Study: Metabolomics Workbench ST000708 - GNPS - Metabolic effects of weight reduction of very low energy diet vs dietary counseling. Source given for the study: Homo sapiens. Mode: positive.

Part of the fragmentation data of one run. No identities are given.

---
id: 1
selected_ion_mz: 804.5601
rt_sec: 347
mass_to_charge: [804.5594,220.1772,219.1734,221.1799,787.5347,222.1832,745.4713,621.4803,731.4709,703.5817,204.1457,203.1416]
relInt: [1000,305,285,130,114,25,21,15,13,8,7,6]

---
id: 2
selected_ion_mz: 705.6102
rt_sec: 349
mass_to_charge: [184.0729,185.0758,186.0767,687.5731,124.9997,703.3386]
relInt: [1000,333,181,44,25,25]

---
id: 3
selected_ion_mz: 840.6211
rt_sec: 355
mass_to_charge: [782.5697,840.6125,184.0729,655.5502,651.5361,653.5314]
relInt: [1000,278,120,49,20,20]

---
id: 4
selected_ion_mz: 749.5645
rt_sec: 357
mass_to_charge: [577.5197,749.5580,616.1718,184.0718,186.0808,185.0733]
relInt: [1000,430,267,77,23,23]

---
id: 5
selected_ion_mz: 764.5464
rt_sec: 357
mass_to_charge: [764.5529,623.5038,184.0727,706.5359,337.2758,579.5368,617.1746]
relInt: [1000,327,167,30,28,18,10]

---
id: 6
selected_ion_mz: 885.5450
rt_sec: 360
mass_to_charge: [885.5510,826.4781,283.0136,625.5204,413.2592,262.0526,826.5109,739.4526,184.0722,700.4080,625.4886,101.1189]
relInt: [1000,91,53,31,17,13,12,11,11,11,10,8]

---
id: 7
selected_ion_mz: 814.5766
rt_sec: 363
mass_to_charge: [629.5398,628.5353,627.5328,184.0718,673.5184,797.5539,342.3084,754.5307,341.3017,756.5461,343.3109]
relInt: [1000,365,119,119,64,54,50,50,33,28,23]

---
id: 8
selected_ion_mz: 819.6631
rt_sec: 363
mass_to_charge: [732.5514,184.0736,819.6509,628.5370,191.9996,759.5586,802.5225,585.5267,650.5231,630.5352,521.3320,429.2283]
relInt: [1000,127,65,47,34,29,25,25,24,23,22,21]

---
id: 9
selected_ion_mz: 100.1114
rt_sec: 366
mass_to_charge: [100.1136,55.0566,83.0868,58.0693,53.0401]
relInt: [1000,931,774,130,38]

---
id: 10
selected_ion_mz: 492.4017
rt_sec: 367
mass_to_charge: [102.1281,492.4022,363.1803,475.3008,419.2319,307.1192,475.2822,391.2852,419.2730,149.0192,307.1044,261.1460,100.1163,251.0484,127.0881,251.0396]
relInt: [1000,770,370,365,212,151,146,133,118,76,67,62,48,46,43,30]

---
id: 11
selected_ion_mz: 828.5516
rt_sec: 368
mass_to_charge: [828.5497,629.5416,628.5428,531.3768,769.4867,811.5627,341.3012,770.5730,628.5262,627.5237,782.5480,770.5463,546.2809,645.4614,307.3072,219.1802,307.2589,86.0626,769.4456,645.4911]
relInt: [1000,472,198,152,123,118,77,73,64,52,42,42,40,29,20,17,13,11,10,10]

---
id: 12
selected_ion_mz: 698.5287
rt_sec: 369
mass_to_charge: [681.4708,119.0848,547.3987,413.3267,337.2683,362.2452]
relInt: [1000,159,40,28,21,21]

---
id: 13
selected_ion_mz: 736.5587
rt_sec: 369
mass_to_charge: [184.0717,516.5127,534.5375,534.5130]
relInt: [1000,611,248,124]

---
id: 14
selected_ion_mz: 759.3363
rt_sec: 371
mass_to_charge: [184.0722,185.0744,757.1520,124.9992,184.9617,497.3416,86.0974,496.3384,184.8557,576.5050,166.0614]
relInt: [1000,364,185,101,54,40,39,32,30,27,21]

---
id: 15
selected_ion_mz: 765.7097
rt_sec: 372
mass_to_charge: [580.5349,624.5053,579.5381,184.0721]
relInt: [1000,656,124,44]

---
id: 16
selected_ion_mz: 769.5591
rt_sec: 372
mass_to_charge: [758.5677,184.0729,759.5709,721.4741,597.4864,575.5055,502.3391,502.3203,722.4895]
relInt: [1000,226,163,147,116,33,30,25,23]

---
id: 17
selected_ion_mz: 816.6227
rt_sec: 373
mass_to_charge: [758.5672,184.0723,631.5568]
relInt: [1000,129,87]

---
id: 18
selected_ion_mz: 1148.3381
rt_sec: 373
mass_to_charge: [780.5494,758.5717,1148.3352,781.5564,759.5775,721.4771,597.4838,184.0721]
relInt: [1000,656,423,123,94,82,58,56]

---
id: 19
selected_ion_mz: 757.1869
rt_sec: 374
mass_to_charge: [184.0737,185.0728,458.2227]
relInt: [1000,30,23]

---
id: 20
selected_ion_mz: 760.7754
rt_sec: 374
mass_to_charge: [184.0728,185.0758,186.0774,758.1507,124.9995]
relInt: [1000,485,225,112,50]

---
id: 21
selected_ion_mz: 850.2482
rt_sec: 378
mass_to_charge: [355.0708,790.5021,665.5446,651.5295,808.5754,792.6006,371.0990,790.5836,768.5375,815.2045,429.0820,792.5701,223.0641,445.1165,763.4351,341.0240,281.0363,503.1012,184.0703,445.1052,267.0039,371.0795,281.0511,790.6133,559.4098]
relInt: [1000,774,585,579,553,479,406,387,359,347,268,228,194,180,179,150,143,127,121,120,106,62,48,46,38]

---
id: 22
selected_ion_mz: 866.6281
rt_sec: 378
mass_to_charge: [808.5835,606.5527,184.0724,806.5661,681.5688,580.5429,765.5446,681.6012,502.3341]
relInt: [1000,230,88,58,57,39,26,25,23]

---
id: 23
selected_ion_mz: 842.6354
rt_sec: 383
mass_to_charge: [784.5849,842.6259,657.5720,184.0727,656.5711]
relInt: [1000,314,203,109,28]

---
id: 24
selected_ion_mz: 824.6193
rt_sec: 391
mass_to_charge: [766.5717,184.0729,764.5491,544.3336,639.5651,764.5291,641.4066,789.6221,509.3823]
relInt: [1000,187,52,33,31,25,23,21,21]

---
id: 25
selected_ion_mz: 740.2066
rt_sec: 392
mass_to_charge: [599.4997,599.5286,737.5964,184.0719,313.2793,625.5098,723.4833,681.5057]
relInt: [1000,258,195,188,91,77,55,27]

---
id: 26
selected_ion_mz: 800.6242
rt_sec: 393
mass_to_charge: [742.5740,800.6233,184.0729]
relInt: [1000,210,145]

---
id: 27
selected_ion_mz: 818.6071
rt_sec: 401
mass_to_charge: [818.6090,760.5859,184.0726]
relInt: [1000,811,220]

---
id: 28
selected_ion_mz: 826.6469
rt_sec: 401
mass_to_charge: [768.5870,826.6414,184.0726]
relInt: [1000,189,108]

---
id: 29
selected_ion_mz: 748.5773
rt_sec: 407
mass_to_charge: [184.0735,705.4808,607.5078,585.5214,164.0076,439.2205]
relInt: [1000,853,157,100,85,84]

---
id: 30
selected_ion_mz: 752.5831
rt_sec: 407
mass_to_charge: [611.5381,362.2764,363.2780,391.2796,361.2726,390.2757,392.2813,734.5386,610.5249]
relInt: [1000,247,173,173,138,107,94,26,22]

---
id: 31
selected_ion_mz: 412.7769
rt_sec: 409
mass_to_charge: [319.1956,412.7827,323.2216,86.0993,163.0072]
relInt: [1000,229,69,36,25]

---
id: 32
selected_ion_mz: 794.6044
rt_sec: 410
mass_to_charge: [653.5428,184.0731,652.5377,651.5323]
relInt: [1000,212,113,78]

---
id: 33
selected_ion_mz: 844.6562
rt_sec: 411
mass_to_charge: [786.6007,844.6512,184.0728]
relInt: [1000,231,111]

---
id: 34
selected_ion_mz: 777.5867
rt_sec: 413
mass_to_charge: [388.2910,387.2900,636.5461,390.2768,391.2811,362.2770,416.2918,361.2748,417.2939,511.3016,510.2988,184.0741,759.5500,414.3006]
relInt: [1000,723,683,462,362,202,183,175,156,93,72,69,67,36]

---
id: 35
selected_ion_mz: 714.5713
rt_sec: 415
mass_to_charge: [337.2746,378.2774,573.5253,460.2823,696.5306,280.3003,293.2842]
relInt: [1000,505,268,64,39,38,35]

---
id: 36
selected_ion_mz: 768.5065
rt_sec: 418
mass_to_charge: [627.5342,341.3052,330.2794,625.5357,203.1791,766.1028]
relInt: [1000,191,28,24,22,20]

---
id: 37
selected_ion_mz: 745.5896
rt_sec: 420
mass_to_charge: [604.5380,603.5356,184.0728]
relInt: [1000,106,55]

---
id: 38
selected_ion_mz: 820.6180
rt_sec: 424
mass_to_charge: [762.6008,820.6277,184.0730]
relInt: [1000,863,201]

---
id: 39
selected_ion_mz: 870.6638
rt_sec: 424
mass_to_charge: [812.6104,785.5920,628.5469,685.6086,184.0719,783.5906,870.6610,685.6398,826.5460,784.5745,184.0839,729.5707,784.6204,771.6385]
relInt: [1000,236,108,97,64,49,46,36,34,32,32,27,21,21]

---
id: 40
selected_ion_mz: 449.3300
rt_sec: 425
mass_to_charge: [59.0626,368.3344]
relInt: [1000,58]

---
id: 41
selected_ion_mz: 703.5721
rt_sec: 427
mass_to_charge: [340.2924,339.2900,562.5272,364.2608,313.2745,314.2777,365.2662,391.2813,390.2750,685.5363,393.2951,311.2589,462.3008,312.2599,463.2948,392.2927,701.2991,561.5295,279.2652,266.2834,436.2828,267.2889,266.2603,265.2566,257.2472,437.2899]
relInt: [1000,847,705,494,488,454,374,315,288,101,86,84,74,67,56,48,39,39,38,38,38,34,29,29,28,26]

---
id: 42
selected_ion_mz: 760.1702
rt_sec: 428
mass_to_charge: [184.0733,605.5381,185.0741,687.3867,124.9983,619.5571,604.5079,604.5374]
relInt: [1000,117,57,54,45,34,34,34]

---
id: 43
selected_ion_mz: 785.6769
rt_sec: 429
mass_to_charge: [184.0726,726.5109,602.5199,580.5347,146.9812,601.5167,783.0931,725.5048]
relInt: [1000,762,409,177,98,70,55,54]

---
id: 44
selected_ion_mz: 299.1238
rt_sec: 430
mass_to_charge: [187.0008,130.9380,243.0714,299.1271,96.9531,112.9339,153.0143]
relInt: [1000,798,605,346,106,83,73]

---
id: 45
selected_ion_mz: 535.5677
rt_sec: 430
mass_to_charge: [265.2718,264.2682,517.5172,283.2815,282.2790,253.2706,252.2682,505.5164,271.2812]
relInt: [1000,931,216,193,149,114,99,54,23]

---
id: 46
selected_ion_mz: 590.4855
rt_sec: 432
mass_to_charge: [590.4896,572.5208]
relInt: [1000,29]

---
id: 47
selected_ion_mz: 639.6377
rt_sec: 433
mass_to_charge: [639.6306,88.1124,534.5176,622.4123,534.5415,312.2945,264.2716,637.5864,552.5383,510.2786,282.2692,534.5721]
relInt: [1000,257,129,73,66,61,55,39,27,26,26,9]

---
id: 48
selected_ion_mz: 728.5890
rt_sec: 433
mass_to_charge: [337.2739,392.2925,587.5396,339.2889,390.2773,460.2828,365.3047,710.5464,294.3152,307.2994,364.2609,466.3283,726.2428]
relInt: [1000,567,389,201,120,72,69,55,46,46,39,21,20]

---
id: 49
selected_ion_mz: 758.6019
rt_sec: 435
mass_to_charge: [184.0723,617.5493,715.5247]
relInt: [1000,640,87]

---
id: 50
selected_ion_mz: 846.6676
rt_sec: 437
mass_to_charge: [788.6169,184.0720]
relInt: [1000,130]

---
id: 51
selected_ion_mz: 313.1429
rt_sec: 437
mass_to_charge: [149.0232,91.0566,313.1432,205.0810,65.0459,205.0992]
relInt: [1000,678,233,118,93,79]
